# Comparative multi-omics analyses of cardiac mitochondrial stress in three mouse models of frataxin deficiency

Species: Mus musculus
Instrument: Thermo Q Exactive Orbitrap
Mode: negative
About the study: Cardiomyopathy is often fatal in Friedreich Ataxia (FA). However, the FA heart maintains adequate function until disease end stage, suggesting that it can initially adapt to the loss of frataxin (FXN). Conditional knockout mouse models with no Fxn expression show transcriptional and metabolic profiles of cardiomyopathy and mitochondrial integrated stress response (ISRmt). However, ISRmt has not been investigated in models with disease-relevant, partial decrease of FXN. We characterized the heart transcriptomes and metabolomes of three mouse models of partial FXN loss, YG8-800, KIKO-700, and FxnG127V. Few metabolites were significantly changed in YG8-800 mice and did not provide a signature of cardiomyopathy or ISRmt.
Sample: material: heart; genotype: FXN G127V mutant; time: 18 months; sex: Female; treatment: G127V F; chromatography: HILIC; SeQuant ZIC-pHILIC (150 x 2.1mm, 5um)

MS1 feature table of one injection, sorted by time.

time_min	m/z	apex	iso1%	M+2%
8.75	125.900	2.7e4	-	-
8.75	191.046	1.9e4	-	-
8.75	200.056	1.4e4	-	-
8.75	147.946	1.4e4	-	-
8.77	253.093	5.6e4	-	-
8.77	121.041	1.9e4	-	-
8.77	320.146	1.7e4	-	-
8.77	186.002	1.5e4	-	-
8.77	545.303	1.5e4	-	-
8.80	127.001	1.3e5	-	-
8.80	187.109	4.7e4	-	-
8.80	320.062	2.8e4	-	-
8.80	109.008	2.4e4	-	-
8.80	193.072	2.4e4	-	-
8.80	302.052	2.4e4	-	-
8.80	177.048	2.3e4	-	-
8.80	220.128	2.1e4	-	-
8.80	137.044	1.6e4	-	-
8.82	250.129	6.2e4	-	-
8.82	99.045	4.3e4	-	-
8.82	135.031	4.1e4	-	-
8.82	109.000	3.0e4	-	-
8.82	150.042	2.3e4	-	-
8.82	278.077	1.3e4	-	-
8.84	378.108	6.4e4	-	-
8.84	225.055	4.0e4	-	-
8.84	183.027	3.9e4	-	-
8.84	542.329	3.9e4	-	-
8.84	379.245	2.8e4	-	-
8.84	125.900	2.4e4	-	-
8.84	175.025	2.1e4	-	-
8.84	211.036	2.0e4	-	-
8.84	141.011	1.8e4	-	-
8.84	149.945	1.6e4	-	-
8.84	185.056	1.4e4	-	-
8.86	226.012	1.3e5	-	-
8.86	381.224	9.9e4	20	-
8.86	187.072	9.2e4	-	-
8.86	362.131	5.1e4	-	-
8.86	217.119	4.7e4	-	-
8.86	540.350	3.8e4	-	-
8.86	159.102	2.0e4	-	-
8.86	376.129	1.9e4	-	-
8.86	539.213	1.8e4	-	-
8.86	144.992	1.6e4	-	-
8.88	302.122	9.5e4	-	-
8.88	198.072	6.5e4	-	-
8.88	228.009	4.5e4	-	-
8.88	180.034	3.2e4	-	-
8.88	300.143	2.8e4	-	-
8.88	204.124	2.2e4	-	-
8.88	149.010	2.2e4	-	-
8.88	158.127	2.2e4	-	-
8.88	216.087	1.9e4	-	-
8.88	357.180	1.6e4	-	-
8.88	153.056	1.3e4	-	-
8.90	249.109	4.5e4	-	-
8.90	169.098	4.2e4	-	-
8.90	201.088	3.9e4	-	-
8.90	82.030	2.6e4	-	-
8.90	173.057	2.0e4	-	-
8.90	336.057	2.0e4	-	-
8.90	100.012	2.0e4	-	-
8.90	172.098	1.9e4	-	-
8.90	123.045	1.9e4	-	-
8.90	107.025	1.3e4	-	-
8.92	89.003	1.0e5	-	-
8.92	89.047	9.8e4	-	-
8.92	182.013	3.9e4	-	-
8.92	308.116	3.2e4	-	-
8.92	171.077	3.0e4	-	-
8.92	239.140	2.9e4	-	-
8.92	174.012	2.4e4	-	-
8.92	217.014	2.1e4	-	-
8.92	338.073	2.0e4	-	-
8.92	265.030	2.0e4	-	-
8.92	202.072	1.9e4	-	-
8.92	169.025	1.6e4	-	-
8.92	165.041	1.6e4	-	-
8.92	195.041	1.4e4	-	-
8.94	209.030	7.4e4	-	-
8.94	341.171	6.3e4	-	-
8.94	343.187	2.7e4	-	-
8.94	201.113	2.6e4	-	-
8.94	166.054	2.5e4	-	-
8.94	198.090	2.4e4	-	-
8.96	207.044	4.8e4	-	-
8.96	259.013	4.3e4	-	-
8.96	145.033	2.9e4	-	-
8.96	171.041	2.6e4	-	-
8.96	423.174	2.6e4	-	-
8.96	181.025	2.4e4	-	-
8.96	460.112	2.4e4	-	-
8.96	144.981	2.1e4	-	-
8.96	125.900	2.1e4	-	-
8.96	111.028	1.7e4	-	-
8.98	190.036	1.3e5	-	-
8.98	215.033	1.2e5	-	-
8.98	249.126	7.5e4	-	-
8.98	124.999	6.0e4	-	-
8.98	121.039	2.8e4	-	-
8.98	281.051	2.7e4	-	-
8.98	248.130	2.2e4	-	-
8.98	145.041	1.8e4	-	-
8.98	139.023	1.5e4	-	-
9.00	209.024	5.0e4	-	-
9.00	154.026	4.4e4	-	-
9.00	150.001	4.1e4	-	-
9.00	327.129	3.1e4	-	-
9.00	119.031	1.9e4	-	-
9.00	163.999	1.7e4	-	-
9.02	202.987	9.3e4	-	-
9.02	262.070	8.4e4	-	-
9.02	272.054	7.2e4	-	-
9.02	338.056	4.8e4	-	-
9.02	203.029	2.8e4	-	-
9.02	322.078	2.6e4	-	-
9.02	274.051	2.4e4	-	-
9.02	119.030	2.4e4	-	-
9.02	196.025	2.4e4	-	-
9.02	203.067	2.0e4	-	-
9.02	232.082	1.6e4	-	-
9.02	146.908	1.4e4	-	-
9.04	220.996	6.7e4	-	-
9.04	181.085	4.3e4	-	-
9.04	130.014	4.1e4	-	-
9.04	210.098	4.0e4	-	-
9.04	420.059	2.9e4	-	-
9.04	299.073	2.8e4	-	-
9.04	300.009	2.5e4	-	-
9.04	242.052	2.4e4	-	-
9.04	119.039	2.2e4	-	-
9.04	119.025	1.9e4	-	-
9.04	238.025	1.6e4	-	-
9.06	132.982	4.5e4	-	-
9.06	89.008	3.0e4	-	-
9.06	112.012	2.3e4	-	-
9.06	234.033	2.2e4	-	-
9.06	138.039	2.2e4	-	-
9.06	344.072	2.1e4	-	-
9.06	107.025	2.1e4	-	-
9.08	98.967	9.0e4	-	-
9.08	172.958	3.3e4	-	-
9.08	343.037	3.1e4	-	-
9.08	237.098	2.7e4	-	-
9.08	208.934	2.4e4	-	-
9.08	257.019	2.3e4	-	-
9.08	165.055	1.8e4	-	-
9.08	168.041	1.7e4	-	-
9.08	185.057	1.6e4	-	-
9.08	246.057	1.5e4	-	-
9.08	140.018	1.3e4	-	-
9.10	116.972	1.5e5	-	-
9.10	359.015	1.2e5	20	15
9.10	374.992	1.0e5	-	-
9.10	381.009	1.0e5	-	-
9.10	163.061	6.3e4	-	-
9.10	441.018	5.8e4	-	-
9.10	118.969	5.8e4	-	-
9.10	365.031	5.1e4	-	-
9.10	456.995	5.1e4	-	-
9.10	256.996	3.3e4	-	-
9.10	463.012	2.9e4	-	-
9.10	159.077	2.8e4	-	-
9.10	218.999	2.4e4	-	-
9.10	83.014	2.2e4	-	-
9.10	96.987	2.1e4	-	-
9.10	217.014	2.1e4	-	-
9.10	538.998	2.0e4	-	-
9.10	154.993	2.0e4	-	-
9.10	169.025	1.9e4	-	-
9.10	517.003	1.8e4	-	-
9.10	338.998	1.7e4	-	-
9.12	72.993	1.6e5	-	-
9.12	223.020	7.9e4	-	-
9.12	176.981	7.8e4	-	-
9.12	194.955	4.9e4	-	-
9.12	274.962	4.5e4	-	-
9.12	138.023	3.2e4	-	-
9.12	523.021	2.8e4	-	-
9.12	132.868	1.7e4	-	-
9.12	250.145	1.7e4	-	-
9.12	246.981	1.7e4	-	-
9.12	199.134	1.4e4	-	-
9.14	170.833	9.4e4	-	-
9.14	168.836	6.4e4	-	-
9.14	172.830	5.2e4	-	-
9.14	173.082	4.3e4	-	-
9.14	132.066	4.2e4	-	-
9.14	100.961	3.6e4	-	-
9.14	178.978	3.5e4	-	-
9.14	125.991	2.7e4	-	-
9.14	140.072	2.1e4	-	-
9.14	229.997	2.0e4	-	-
9.14	144.038	1.9e4	-	-
9.16	192.958	1.6e5	-	-
9.16	119.947	1.1e5	-	-
9.16	167.035	7.6e4	-	-
9.16	92.928	4.6e4	-	-
9.16	143.021	3.2e4	-	-
